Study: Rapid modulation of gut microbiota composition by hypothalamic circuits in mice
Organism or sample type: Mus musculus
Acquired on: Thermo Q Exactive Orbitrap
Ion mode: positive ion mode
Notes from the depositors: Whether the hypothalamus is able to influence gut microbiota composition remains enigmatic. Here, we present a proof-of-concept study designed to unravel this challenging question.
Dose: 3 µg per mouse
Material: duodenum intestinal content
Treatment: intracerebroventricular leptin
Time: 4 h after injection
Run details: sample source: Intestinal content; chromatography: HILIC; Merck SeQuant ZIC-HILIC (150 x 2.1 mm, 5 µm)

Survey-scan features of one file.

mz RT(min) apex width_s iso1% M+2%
176.0375 3.49 2.0e5 16 - -
447.2270 3.49 1.7e5 16 - -
716.5211 3.49 1.6e5 23 - -
321.1652 3.49 1.5e5 13 - -
361.1536 3.49 1.2e5 13 - -
134.0269 3.49 1.2e5 16 - -
431.2497 3.49 1.0e5 13 - -
294.2059 3.49 9.8e4 16 - -
571.3439 3.49 7.9e4 13 - -
227.1024 3.49 6.0e4 55 - -
139.0502 3.54 1.8e6 16 - -
366.3362 3.54 1.3e6 16 22 -
240.1592 3.54 8.5e5 13 14 -
180.1381 3.54 5.5e5 16 - -
320.2943 3.54 4.7e5 13 - -
340.3205 3.54 4.4e5 19 18 -
148.0603 3.54 2.4e5 16 - -
257.1492 3.54 2.4e5 20 - -
643.3655 3.54 2.3e5 13 - -
656.3976 3.54 1.8e5 16 - -
126.0661 3.54 9.2e4 20 - -
581.3657 3.54 6.5e4 13 - -
112.0757 3.54 6.1e4 29 - -
345.1764 3.54 4.8e4 13 - -
328.2476 3.60 5.0e5 13 - -
718.5374 3.60 4.4e5 39 45 12
358.3310 3.60 3.9e5 20 - -
413.2389 3.60 3.6e5 19 - -
486.2919 3.60 3.1e5 16 23 -
302.1707 3.60 2.5e5 23 - -
240.1228 3.60 2.3e5 16 - -
488.2168 3.60 2.2e5 16 - -
256.2631 3.60 1.9e5 13 - -
373.2077 3.60 1.8e5 29 - -
367.2375 3.60 1.5e5 16 - -
395.1667 3.60 1.4e5 16 - -
684.3920 3.60 1.3e5 16 - -
244.1289 3.60 1.1e5 16 - -
298.1758 3.60 9.8e4 20 - -
207.1855 3.60 8.9e4 16 - -
504.2070 3.60 5.9e4 13 - -
160.0968 3.60 5.4e4 39 - -
353.0831 3.65 2.0e6 16 11 9
454.2655 3.65 1.5e6 16 23 -
371.2284 3.65 1.0e6 20 14 -
343.1971 3.65 9.0e5 13 17 -
690.5061 3.65 5.2e5 36 38 -
140.0705 3.65 3.1e5 13 - -
331.1606 3.65 2.5e5 16 - -
399.2233 3.65 2.3e5 20 - -
393.1511 3.65 1.9e5 13 - -
108.0807 3.65 1.3e5 13 - -
329.1814 3.65 1.1e5 16 - -
475.2394 3.65 1.0e5 23 - -
240.1955 3.65 9.9e4 10 - -
759.4345 3.65 9.3e4 13 - -
571.3084 3.65 6.1e4 16 - -
669.3930 3.65 5.5e4 13 - -
484.2751 3.65 5.3e4 16 - -
193.1699 3.65 4.6e4 13 - -
133.0607 3.70 1.8e6 13 - -
428.3883 3.70 1.3e6 13 26 -
115.0502 3.70 3.3e5 13 - -
257.1128 3.70 3.1e5 16 - -
647.3388 3.70 2.6e5 19 - -
131.0161 3.70 1.4e5 19 - -
318.1477 3.70 1.0e5 16 - -
141.1134 3.70 5.7e4 52 - -
175.1076 3.70 5.1e4 49 - -
159.1240 3.70 4.9e4 71 - -
105.9534 3.70 4.7e4 68 - -
359.1918 3.70 4.3e4 26 - -
414.3725 3.76 1.4e6 16 27 -
221.1105 3.76 7.4e5 13 - -
152.0497 3.76 6.7e5 19 - -
426.3726 3.76 3.8e5 16 29 -
387.2233 3.76 3.6e5 26 22 -
415.2545 3.76 3.2e5 16 - -
234.0792 3.76 1.6e5 13 - -
194.1175 3.76 1.5e5 29 - -
412.3568 3.76 1.5e5 19 - -
154.1226 3.76 1.3e5 16 - -
514.3223 3.76 1.2e5 26 - -
144.1747 3.76 1.1e5 13 - -
424.3566 3.76 9.0e4 13 - -
154.0609 3.76 6.9e4 19 - -
525.3025 3.76 6.7e4 26 - -
328.1861 3.76 6.2e4 19 - -
691.2778 3.76 5.5e4 13 - -
200.2371 3.81 1.6e6 13 - -
446.2240 3.81 6.9e5 13 - -
104.1069 3.81 6.6e5 32 - -
316.1863 3.81 2.9e5 16 - -
529.2942 3.81 2.9e5 39 33 -
144.0655 3.81 2.8e5 39 - -
212.1279 3.81 1.8e5 16 - -
442.2655 3.81 1.6e5 36 - -
498.3242 3.81 1.5e5 16 34 -
152.1069 3.81 1.4e5 23 - -
103.9551 3.81 1.1e5 52 - -
512.2676 3.81 1.0e5 26 38 -
196.1331 3.81 5.5e4 26 - -
692.5145 3.81 5.3e4 42 - -
419.1956 3.81 5.0e4 29 - -
182.1902 3.87 8.7e5 13 - -
306.1114 3.87 8.1e5 16 10 -
416.3883 3.87 6.1e5 10 29 -
286.1757 3.87 5.2e5 16 - -
402.1978 3.87 2.3e5 13 - -
403.2006 3.87 1.4e5 16 - -
463.2531 3.87 1.3e5 19 - -
232.1807 3.87 1.0e5 29 - -
358.1969 3.87 9.0e4 13 - -
369.2137 3.87 8.7e4 32 - -
407.1919 3.87 6.8e4 16 - -
419.2244 3.87 6.8e4 13 - -
470.2606 3.87 5.1e4 19 - -
517.2631 3.87 5.0e4 13 - -
175.1263 3.92 1.7e6 10 - -
482.2932 3.92 7.8e5 55 30 -
326.2070 3.92 4.2e5 16 15 -
415.2182 3.92 3.8e5 16 16 -
440.2499 3.92 2.9e5 19 - -
389.1847 3.92 1.9e5 19 - -
83.0803 3.92 1.9e5 19 - -
81.0467 3.92 1.6e5 62 - -
334.1757 3.92 1.3e5 13 - -
371.1921 3.92 1.3e5 19 - -
343.2586 3.92 1.3e5 19 - -
442.2293 3.92 1.2e5 16 - -
182.1539 3.92 1.2e5 16 - -
183.0764 3.92 8.9e4 16 - -
316.1500 3.92 8.3e4 16 - -
349.2481 3.92 7.2e4 19 - -
172.2059 3.92 7.0e4 26 - -
569.3283 3.92 6.9e4 16 - -
464.2819 3.97 8.5e5 58 31 -
372.3468 3.97 2.8e5 23 - -
587.3399 3.97 1.9e5 19 34 -
517.3618 3.97 1.6e5 32 - -
350.1374 3.97 1.3e5 16 - -
236.2006 3.97 1.3e5 19 - -
329.2431 3.97 9.3e4 26 - -
211.1076 3.97 6.1e4 39 - -
100.0392 3.97 5.9e4 183 - -
444.2447 3.97 4.7e4 29 - -
580.2427 4.03 3.5e5 23 34 -
414.2341 4.03 3.0e5 19 16 -
545.2926 4.03 1.8e5 16 - -
403.1642 4.03 1.1e5 16 - -
562.3184 4.03 8.6e4 13 - -
517.2893 4.03 7.2e4 42 - -
457.2650 4.03 5.8e4 13 - -
95.0572 4.03 5.7e4 42 - -
503.3005 4.03 5.0e4 42 - -
315.1659 4.03 4.8e4 16 - -
402.3573 4.03 4.6e4 36 - -
548.3241 4.03 4.4e4 26 - -
122.0964 4.08 1.4e6 23 9 -
222.1851 4.08 2.6e5 23 - -
186.2215 4.08 2.4e5 23 - -
232.0814 4.08 9.1e4 16 - -
543.2585 4.08 7.2e4 16 - -
526.2640 4.08 6.9e4 13 - -
227.1388 4.14 7.7e5 19 11 -
60.0447 4.14 4.1e5 19 - -
180.1382 4.14 3.4e5 16 - -
329.1814 4.14 2.0e5 16 - -
601.3187 4.14 1.4e5 19 - -
162.1276 4.14 1.0e5 13 - -
346.1967 4.14 6.7e4 13 - -
129.3309 4.14 5.7e4 39 - -
165.1385 4.14 5.2e4 19 - -
128.1433 4.14 4.9e4 32 - -
388.2072 4.14 4.7e4 16 - -
81.0482 4.14 4.3e4 19 - -
444.3833 4.19 9.5e5 13 32 -
215.1388 4.19 4.9e5 19 11 -
240.1956 4.19 2.3e5 13 - -
442.3674 4.19 1.9e5 16 36 -
104.0528 4.19 1.6e5 10 - -
513.3535 4.19 1.4e5 16 - -
414.3361 4.19 1.3e5 19 - -
387.1869 4.19 1.2e5 16 - -
208.1695 4.19 1.2e5 10 - -
293.1856 4.19 1.0e5 16 - -
477.2556 4.19 9.2e4 13 - -
301.2482 4.19 7.7e4 20 - -
81.0428 4.19 6.7e4 19 - -
500.3417 4.19 6.2e4 23 - -
209.1647 4.19 5.1e4 29 - -
153.1022 4.19 4.5e4 65 - -
466.2890 4.19 4.4e4 42 - -
496.3265 4.25 2.4e5 19 32 -
375.1870 4.25 2.2e5 19 - -
326.1090 4.25 8.2e4 13 - -
359.1919 4.25 7.7e4 16 - -
188.1280 4.25 5.3e4 23 - -
392.2135 4.25 5.3e4 13 - -
139.0498 4.30 6.2e5 13 - -
320.1600 4.30 5.9e5 16 16 -
430.3675 4.30 3.1e5 16 30 -
196.1695 4.30 3.0e5 13 - -
226.1435 4.30 2.9e5 19 - -
195.1491 4.30 2.1e5 19 - -
261.1078 4.30 1.9e5 16 - -
601.3548 4.30 1.2e5 13 - -
240.1592 4.30 1.2e5 19 - -
440.3518 4.30 7.1e4 19 - -
348.1761 4.30 6.4e4 13 - -
148.0603 4.30 6.3e4 16 - -
342.1808 4.30 5.8e4 13 - -
111.0917 4.30 5.0e4 45 - -
93.0448 4.30 4.5e4 107 - -
138.1277 4.35 1.2e6 13 - -
160.1695 4.35 1.1e6 13 - -
150.1277 4.35 3.5e5 13 - -
767.3999 4.35 2.2e5 13 43 -
269.1005 4.35 1.6e5 19 - -
229.1333 4.35 1.3e5 13 - -
219.0974 4.35 1.2e5 13 - -
173.1073 4.35 9.0e4 13 - -
503.3154 4.35 8.8e4 32 - -
324.2892 4.35 8.2e4 65 - -
136.1120 4.35 6.9e4 16 - -
661.3179 4.35 4.9e4 13 - -
244.1288 4.35 4.5e4 23 - -
118.0864 4.41 1.2e6 19 - -
446.3988 4.41 4.1e5 16 36 -
496.2719 4.41 3.9e5 19 33 -
168.1381 4.41 3.2e5 13 - -
138.0418 4.41 2.6e5 19 - -
373.3498 4.41 7.3e4 19 - -
84.0807 4.46 1.6e6 19 - -
515.3145 4.46 6.9e5 19 23 -
160.1331 4.46 6.6e5 13 - -
182.1539 4.46 4.9e5 16 - -
534.3080 4.46 3.4e5 13 - -
498.2883 4.46 2.3e5 29 - -
312.1297 4.46 1.4e5 23 - -
650.3211 4.52 1.8e6 16 38 -
634.3266 4.52 4.2e5 13 - -
513.3007 4.52 2.2e5 13 - -
427.2546 4.52 2.1e5 26 - -
342.2997 4.52 1.6e5 16 - -
321.2166 4.52 9.9e4 16 - -
485.2710 4.52 9.2e4 13 - -
238.1435 4.52 8.3e4 36 - -
121.0396 4.52 7.8e4 13 - -
92.0368 4.52 6.4e4 91 - -
526.2865 4.52 6.3e4 45 - -
125.1073 4.52 6.2e4 29 - -
144.9820 4.57 1.4e6 16 - -
274.0807 4.57 1.1e6 13 - -
373.2075 4.57 9.1e5 16 16 -
154.0720 4.57 8.4e5 13 - -
401.2389 4.57 6.6e5 19 16 -
72.0808 4.57 6.4e5 13 - -
108.0682 4.57 6.2e5 284 - -
110.0348 4.57 4.4e5 13 - -
361.1712 4.57 4.2e5 19 19 -
67.0418 4.57 4.0e5 55 - -
357.2126 4.57 3.4e5 26 - -
119.0351 4.57 3.3e5 13 - -
404.1417 4.57 2.8e5 13 - -
792.5748 4.57 2.8e5 23 59 -
470.2605 4.57 2.7e5 29 - -
300.2892 4.57 2.5e5 42 - -
343.1971 4.57 2.4e5 33 - -
174.1276 4.57 2.2e5 133 - -
290.1341 4.57 1.9e5 19 - -
131.0896 4.57 1.9e5 52 - -
160.0619 4.57 1.9e5 13 - -
502.2685 4.57 1.7e5 16 - -
440.2494 4.57 1.3e5 23 - -
557.3290 4.57 1.3e5 23 - -
345.1765 4.57 1.2e5 13 - -
136.0378 4.57 1.2e5 13 - -
67.0286 4.57 1.1e5 13 - -
615.3702 4.57 1.1e5 16 - -
306.2788 4.57 1.1e5 85 - -
155.0814 4.57 1.0e5 39 - -
432.2799 4.57 1.0e5 127 - -
552.2067 4.57 9.2e4 23 - -
347.1339 4.57 9.0e4 19 - -
280.2630 4.57 8.0e4 13 - -
158.0963 4.57 7.2e4 55 - -
60.0431 4.57 7.0e4 16 - -
267.1717 4.57 7.0e4 36 - -
868.4582 4.57 6.9e4 19 - -
120.1018 4.57 6.1e4 68 - -
107.0603 4.57 5.4e4 156 - -
222.1346 4.57 4.9e4 68 - -
68.0496 4.57 4.6e4 39 - -
788.5405 4.57 4.4e4 29 - -
387.2232 4.62 1.1e6 19 20 -
137.0897 4.62 9.6e5 13 - -
137.0381 4.62 9.5e5 16 - -
137.0039 4.62 7.1e5 16 - -
885.5704 4.62 6.2e5 13 52 11
652.3373 4.62 3.1e5 16 - -
159.0278 4.62 2.9e5 13 - -
883.5536 4.62 2.8e5 13 - -
250.1044 4.62 2.8e5 13 - -
150.0583 4.62 2.5e5 153 - -
496.3115 4.62 1.1e5 19 - -
356.3153 4.62 1.1e5 29 - -
671.2180 4.62 1.0e5 13 - -
330.2996 4.62 8.0e4 19 - -
175.0016 4.62 7.3e4 13 - -
119.0329 4.62 7.0e4 19 - -
131.1179 4.62 5.8e4 98 - -
183.0915 4.62 5.8e4 26 - -
208.1192 4.62 5.7e4 85 - -
71.0604 4.62 5.0e4 62 - -
192.1383 4.62 4.7e4 59 - -
764.5432 4.67 5.3e5 19 46 -
397.2442 4.67 2.2e5 23 - -
386.3623 4.67 2.1e5 23 - -
414.2342 4.67 6.2e4 26 - -
140.1067 4.67 5.9e4 33 - -
76.0757 4.67 5.3e4 49 - -
766.5585 4.73 1.8e6 19 40 12
136.0618 4.73 1.6e6 19 - -
90.0549 4.73 1.4e6 65 - -
100.0756 4.73 1.4e6 33 - -
74.0964 4.73 1.1e6 39 - -
72.0808 4.73 6.7e5 30 - -
83.0577 4.73 4.7e5 62 - -
79.0291 4.73 4.7e5 121 - -
98.0600 4.73 3.5e5 146 - -
259.2012 4.73 2.7e5 29 - -
488.2708 4.73 2.6e5 13 - -
794.5893 4.73 2.3e5 23 34 -
518.2814 4.73 2.0e5 16 - -
432.2085 4.73 1.8e5 19 - -
513.2669 4.73 1.4e5 19 - -
577.5186 4.73 1.4e5 16 - -
576.3012 4.73 1.2e5 16 - -
231.1700 4.73 1.0e5 39 - -
228.1956 4.73 7.4e4 46 - -
539.3185 4.73 7.0e4 20 - -
153.0658 4.73 6.6e4 46 - -
749.5310 4.73 6.4e4 19 - -
399.2228 4.73 5.9e4 13 - -
176.1134 4.73 5.1e4 85 - -
108.0807 4.73 4.4e4 65 - -
130.1590 4.78 1.9e6 42 9 -
118.0862 4.78 1.8e6 46 - -
130.0499 4.78 1.7e6 13 5 -
369.2127 4.78 8.0e5 20 24 -
88.0393 4.78 7.9e5 68 - -
104.0705 4.78 6.8e5 68 - -
60.0810 4.78 3.5e5 39 - -
129.0658 4.78 3.0e5 29 - -
302.1706 4.78 2.6e5 20 - -
331.0955 4.78 1.6e5 29 - -
344.2274 4.78 1.6e5 130 - -
84.0443 4.78 1.5e5 241 - -
432.3832 4.78 1.5e5 36 34 -
498.3245 4.78 1.4e5 26 - -
156.1383 4.78 1.4e5 36 - -
141.1134 4.78 1.4e5 43 - -
147.0765 4.78 1.3e5 23 - -
79.9898 4.78 1.3e5 65 - -
444.1907 4.78 1.3e5 29 - -
174.1852 4.78 9.8e4 16 - -
276.1010 4.78 9.7e4 20 - -
511.2876 4.78 9.6e4 16 - -
150.0774 4.78 9.1e4 65 - -
419.2132 4.78 8.9e4 26 - -
123.0854 4.78 8.2e4 55 - -
332.1448 4.78 7.5e4 23 - -
595.3482 4.78 6.6e4 23 - -
240.1955 4.78 6.4e4 20 - -
550.3404 4.78 6.3e4 13 - -
315.2273 4.78 6.2e4 20 - -
152.1069 4.78 5.9e4 75 - -
147.9836 4.78 5.8e4 56 - -
502.4977 4.78 5.8e4 88 - -
112.0757 4.78 5.6e4 26 - -
372.2859 4.78 5.3e4 23 - -
232.0813 4.78 5.2e4 30 - -
719.5399 4.78 4.7e4 29 - -
172.0603 4.84 5.0e5 16 - -
415.2182 4.84 3.2e5 16 - -
171.0763 4.84 2.4e5 20 - -
676.3657 4.84 1.8e5 20 - -
340.1248 4.84 1.7e5 16 - -
389.1823 4.84 1.6e5 20 - -
559.3082 4.84 1.4e5 16 - -
472.2761 4.84 1.2e5 33 - -
474.2553 4.84 1.2e5 16 - -
199.1441 4.84 1.1e5 16 - -
526.2645 4.84 1.1e5 23 - -
211.0688 4.84 9.9e4 13 - -
308.0972 4.84 8.2e4 20 - -
442.2653 4.84 7.2e4 33 - -
468.2813 4.84 7.2e4 16 - -
205.0970 4.84 7.0e4 16 - -
